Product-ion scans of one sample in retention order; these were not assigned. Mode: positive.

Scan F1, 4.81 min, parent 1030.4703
247.111:266 302.150:523 449.222:291 536.248:443 697.331:197 766.352:214 782.358:999 783.357:514 784.365:437 1030.467:695

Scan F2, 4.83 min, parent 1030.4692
247.112:280 302.149:307 334.143:259 449.216:217 536.251:627 679.324:229 782.358:999 783.356:396 784.359:607 1030.476:629

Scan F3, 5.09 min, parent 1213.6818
169.135:72 381.210:36 395.232:43 439.253:65 526.292:37 591.350:63 623.337:59 819.455:63 820.469:57 1213.684:999

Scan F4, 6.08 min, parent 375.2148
209.129:544 210.113:158 218.130:188 275.178:281 292.202:846 293.189:505 294.191:175 302.185:999 303.191:180 358.246:159

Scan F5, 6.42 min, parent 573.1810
119.085:251 155.011:160 311.258:999 312.264:138 317.057:66 337.022:75 377.052:111 455.099:125 495.140:170 573.181:80

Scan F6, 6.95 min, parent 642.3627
122.059:120 140.070:96 152.071:252 188.091:432 206.098:106 220.035:121 339.290:999 340.292:207 540.307:150 558.320:422

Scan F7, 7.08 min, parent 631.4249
317.178:392 318.182:93 335.190:999 336.194:188 337.194:59 353.200:768 354.204:185

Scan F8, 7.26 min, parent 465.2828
155.010:105 292.300:999 293.304:225 310.310:229 311.315:104 359.193:57 401.169:74 419.183:56 446.303:58 465.284:429

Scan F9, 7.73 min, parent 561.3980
125.045:28 132.102:19 240.124:44 494.378:24 522.384:43 523.214:23 523.378:23 540.392:29 541.389:18 561.399:999

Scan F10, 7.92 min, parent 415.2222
176.991:436 415.223:999

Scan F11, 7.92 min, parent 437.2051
124.937:104 155.010:134 239.233:36 437.204:999

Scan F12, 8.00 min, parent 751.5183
425.264:23 751.518:999

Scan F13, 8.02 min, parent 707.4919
437.203:16 467.310:21 707.493:999

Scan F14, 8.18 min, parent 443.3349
149.131:55 161.131:32 176.993:42 303.184:33 389.336:138 390.334:30 428.337:28 441.230:122 443.333:999

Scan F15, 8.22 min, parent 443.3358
81.070:38 389.333:38 441.238:109 443.334:999

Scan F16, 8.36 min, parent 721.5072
721.507:999

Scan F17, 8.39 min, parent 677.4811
329.244:22 349.233:16 351.223:43 353.268:130 373.213:38 677.481:999

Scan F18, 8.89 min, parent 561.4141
119.086:22 339.255:20 544.416:21 559.133:148 559.418:68 561.412:999

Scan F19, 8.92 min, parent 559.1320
223.064:31 224.064:35 225.052:35 227.042:30 286.008:31 287.004:27 299.061:35 300.061:29 357.065:58 559.131:999

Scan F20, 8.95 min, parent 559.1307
225.061:99 299.057:70 301.074:51 357.070:85 358.066:45 361.228:44 559.128:999

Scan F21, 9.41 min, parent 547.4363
171.124:395 185.129:456 305.243:410 397.312:832 415.317:570 434.338:463 511.412:551 544.397:388 545.409:999 547.428:566

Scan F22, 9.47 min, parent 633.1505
223.063:52 224.066:34 299.066:30 301.060:53 355.068:63 356.071:55 357.073:88 358.070:60 373.097:31 633.148:999

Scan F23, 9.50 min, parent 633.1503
223.063:40 285.013:39 286.012:31 299.060:35 301.059:39 355.068:59 356.070:53 357.069:124 361.029:36 633.150:999

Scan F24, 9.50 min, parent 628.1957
223.063:378 224.066:142 281.050:156 285.009:329 299.063:398 355.070:999 356.071:236 357.068:152 359.026:173 371.100:188

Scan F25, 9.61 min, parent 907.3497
271.115:6 401.261:8 515.191:11 886.368:8 887.370:8 904.373:6 907.352:999

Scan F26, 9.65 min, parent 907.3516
904.394:34 907.349:999

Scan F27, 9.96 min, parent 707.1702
223.065:50 225.061:36 299.060:36 301.059:34 355.066:83 356.069:47 357.068:67 361.026:31 431.089:30 707.169:999

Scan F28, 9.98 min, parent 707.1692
223.063:51 299.063:29 300.065:28 301.058:53 355.069:55 356.073:63 357.066:88 358.069:32 361.027:34 707.169:999

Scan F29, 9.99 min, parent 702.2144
223.064:338 281.051:154 285.009:233 299.062:250 341.018:135 355.070:999 356.070:252 359.028:337 371.101:259 429.088:193

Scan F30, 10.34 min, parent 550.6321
184.890:39 190.901:47 191.066:39 281.097:42 550.629:999

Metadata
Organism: Homo sapiens
Mass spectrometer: maXis
Clinical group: depression
Extract: ethanol-water (9:1)
Method: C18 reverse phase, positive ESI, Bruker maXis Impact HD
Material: blood plasma
Project: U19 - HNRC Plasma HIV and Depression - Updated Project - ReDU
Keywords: HNRC, Plasma, HIV, Depression
